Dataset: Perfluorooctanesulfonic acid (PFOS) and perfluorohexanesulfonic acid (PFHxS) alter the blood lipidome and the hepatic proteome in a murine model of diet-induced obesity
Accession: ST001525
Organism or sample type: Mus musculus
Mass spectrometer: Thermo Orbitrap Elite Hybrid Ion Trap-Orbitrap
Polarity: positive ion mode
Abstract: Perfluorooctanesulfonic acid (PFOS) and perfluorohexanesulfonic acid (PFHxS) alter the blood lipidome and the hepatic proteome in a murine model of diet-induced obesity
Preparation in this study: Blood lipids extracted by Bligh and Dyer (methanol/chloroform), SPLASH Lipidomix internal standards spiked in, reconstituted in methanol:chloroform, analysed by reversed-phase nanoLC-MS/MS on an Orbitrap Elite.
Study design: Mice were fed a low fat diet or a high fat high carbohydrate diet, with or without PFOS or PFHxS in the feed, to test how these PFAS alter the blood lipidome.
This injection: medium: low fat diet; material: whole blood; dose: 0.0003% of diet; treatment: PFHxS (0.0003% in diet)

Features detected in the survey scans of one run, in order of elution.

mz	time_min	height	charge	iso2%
648.376	26.77	7.6e2	-	-
530.985	26.77	7.1e2	-	-
635.385	26.77	5.9e2	-	-
653.048	26.79	1.3e3	-	-
653.717	26.79	1.2e3	-	-
766.420	26.79	8.3e2	-	-
356.074	26.79	6.2e2	-	-
939.537	26.79	5.7e2	-	-
1090.630	26.79	5.5e2	-	-
659.058	26.82	1.0e3	-	-
501.969	26.82	9.4e2	-	-
646.034	26.82	8.2e2	-	-
525.978	26.82	5.9e2	-	-
428.891	26.82	5.2e2	-	-
662.717	26.84	1.8e3	-	-
430.888	26.84	1.1e3	-	-
806.965	26.84	8.7e2	-	-
785.955	26.84	7.4e2	-	-
661.045	26.84	6.7e2	-	-
624.333	26.84	6.5e2	-	-
530.610	26.84	5.6e2	-	-
782.474	26.87	2.5e3	2	-
647.707	26.87	2.4e3	-	-
765.448	26.90	1.1e4	2	-
784.952	26.90	2.1e3	2	-
510.634	26.90	1.7e3	3	-
516.310	26.90	1.7e3	3	-
667.724	26.90	1.5e3	3	-
669.710	26.90	1.0e3	-	-
675.719	26.90	5.3e2	-	-
773.961	26.93	6.2e3	2	-
776.439	26.93	2.3e3	2	-
511.303	26.93	6.7e2	-	-
787.430	26.95	1.1e3	-	-
545.995	26.95	8.3e2	-	-
655.368	26.95	6.7e2	-	-
673.399	26.95	6.6e2	-	-
675.051	26.98	1.0e3	-	-
697.743	26.98	7.3e2	-	-
670.044	26.98	6.9e2	-	-
551.336	26.98	5.9e2	-	-
827.002	26.98	5.7e2	-	-
669.375	27.00	1.5e3	-	-
653.383	27.00	1.3e3	-	-
719.413	27.00	6.4e2	-	-
662.383	27.03	2.3e3	-	-
673.733	27.03	9.0e2	-	-
676.013	27.03	7.4e2	-	-
623.998	27.03	5.2e2	-	-
804.989	27.05	9.8e2	-	-
788.966	27.05	8.8e2	-	-
1089.626	27.05	5.8e2	-	-
682.399	27.07	1.6e3	-	-
1013.516	27.07	1.5e3	2	-
689.726	27.07	9.0e2	-	-
525.310	27.10	1.4e3	3	-
684.385	27.10	1.2e3	-	-
1014.519	27.10	1.2e3	-	-
677.727	27.10	9.5e2	-	-
531.320	27.10	7.1e2	-	-
807.466	27.10	5.9e2	-	-
820.966	27.10	5.4e2	-	-
597.857	27.10	5.1e2	-	-
795.974	27.12	3.2e3	2	-
662.048	27.12	3.0e3	1	-
676.724	27.12	2.3e3	3	-
798.452	27.12	1.3e3	2	-
804.487	27.12	1.2e3	-	-
676.347	27.12	7.5e2	-	-
485.113	27.12	5.2e2	-	-
787.461	27.16	5.1e3	2	-
430.888	27.16	1.6e3	-	-
432.885	27.16	1.5e3	-	-
806.965	27.16	1.4e3	-	-
428.891	27.16	8.4e2	-	-
564.074	27.16	6.7e2	1	-
532.637	27.18	8.1e2	3	-
703.085	27.18	7.6e2	-	-
554.660	27.18	7.3e2	3	-
759.221	27.18	6.0e2	-	-
437.236	27.18	5.9e2	-	-
682.734	27.21	1.7e3	-	-
688.409	27.21	7.0e2	-	-
398.241	27.21	5.6e2	-	-
690.060	27.23	1.1e3	-	-
698.726	27.23	1.0e3	-	-
684.720	27.23	6.5e2	-	-
697.743	27.25	8.6e2	-	-
695.401	27.25	5.2e2	-	-
817.987	27.28	1.6e3	-	-
683.068	27.28	1.2e3	-	-
684.051	27.28	1.1e3	-	-
545.661	27.28	9.0e2	3	-
690.395	27.28	5.8e2	-	-
596.133	27.28	5.3e2	-	-
706.743	27.30	1.3e3	-	-
539.985	27.30	1.0e3	3	-
820.465	27.30	7.8e2	-	-
826.500	27.30	5.6e2	-	-
699.061	27.33	1.0e3	-	-
547.312	27.33	8.0e2	3	-
688.074	27.33	7.3e2	-	-
829.479	27.33	6.3e2	-	-
759.222	27.33	6.1e2	-	-
809.474	27.35	2.7e3	2	-
697.074	27.35	1.5e3	-	-
711.750	27.35	1.4e3	3	-
692.403	27.35	8.4e2	-	-
490.055	27.35	6.8e2	-	-
425.287	27.35	6.4e2	-	-
691.399	27.37	2.9e3	3	-
818.489	27.37	1.3e3	-	-
713.736	27.37	1.1e3	-	-
719.077	27.40	9.4e2	-	-
726.425	27.40	7.0e2	-	-
1006.019	27.40	6.3e2	-	-
569.336	27.40	6.1e2	-	-
717.760	27.40	5.3e2	-	-
679.411	27.40	5.2e2	-	-
706.075	27.42	2.1e3	3	-
699.395	27.42	7.3e2	-	-
619.869	27.42	5.4e2	-	-
692.068	27.45	1.6e3	-	-
713.401	27.45	9.2e2	-	-
727.094	27.45	8.5e2	-	-
704.402	27.45	7.8e2	-	-
831.487	27.47	1.2e3	2	-
712.419	27.47	9.9e2	-	-
728.412	27.47	6.8e2	-	-
707.077	27.47	6.6e2	-	-
391.284	27.47	5.9e2	-	-
656.386	27.47	5.7e2	-	-
720.750	27.50	2.2e3	3	-
840.001	27.50	8.8e2	2	-
612.359	27.50	7.7e2	-	-
719.411	27.50	6.9e2	-	-
554.660	27.54	8.4e2	-	-
687.200	27.54	5.3e2	-	-
718.385	27.54	5.1e2	-	-
633.871	27.57	5.2e2	-	-
616.140	27.62	5.2e2	-	-
523.278	27.64	6.1e2	-	-
741.100	27.71	6.6e2	3	-
564.074	27.71	6.4e2	-	-
735.760	27.74	1.2e3	3	-
726.426	27.74	7.5e2	3	-
569.336	27.74	5.4e2	-	-
428.891	27.76	8.3e2	-	-
735.425	27.81	1.1e3	-	-
432.090	27.83	7.3e2	-	-
413.077	27.86	2.9e3	1	-
750.100	27.88	9.5e2	3	-
434.882	27.90	6.9e2	-	-
412.093	27.94	6.1e2	-	-
655.884	27.96	6.3e2	2	-
756.444	27.96	5.7e2	-	-
413.091	28.01	5.8e2	-	-
685.908	28.04	5.2e2	-	-
765.110	28.06	7.2e2	-	-
750.100	28.08	7.2e2	-	-
432.885	28.13	1.2e3	-	-
389.251	28.13	6.7e2	-	-
581.103	28.23	7.3e2	-	-
449.114	28.26	6.7e2	-	-
700.411	28.29	8.5e2	-	-
707.922	28.29	6.8e2	-	-
687.201	28.31	5.3e2	-	-
663.895	28.36	5.7e2	-	-
490.055	28.43	7.1e2	-	-
653.124	28.50	5.7e2	-	-
409.175	28.50	5.1e2	-	-
430.888	28.53	1.7e3	-	-
432.885	28.53	1.3e3	-	-
412.093	28.55	5.2e2	-	-
570.340	28.58	1.4e3	-	-
669.173	28.65	6.8e2	-	-
616.140	28.67	5.2e2	-	-
596.155	28.71	5.8e2	-	-
425.287	28.83	5.6e2	-	-
418.995	28.83	5.3e2	-	-
655.382	28.85	6.9e2	-	-
523.113	28.88	6.4e2	-	-
653.124	28.88	5.3e2	-	-
759.222	28.90	5.3e2	-	-
428.891	29.12	8.1e2	-	-
669.175	29.28	6.6e2	-	-
470.098	29.36	5.3e2	-	-
391.284	29.38	6.4e2	-	-
584.276	29.40	6.7e2	-	-
633.369	29.40	6.7e2	-	-
581.103	29.40	6.3e2	-	-
687.201	29.55	5.7e2	-	-
655.382	29.57	6.2e2	2	-
596.155	29.57	5.3e2	-	-
668.177	29.60	1.1e3	-	-
393.298	29.60	9.8e2	-	-
564.140	29.60	6.7e2	-	-
711.454	29.77	5.2e2	-	-
759.223	29.84	5.7e2	-	-
724.453	29.89	5.5e2	-	-
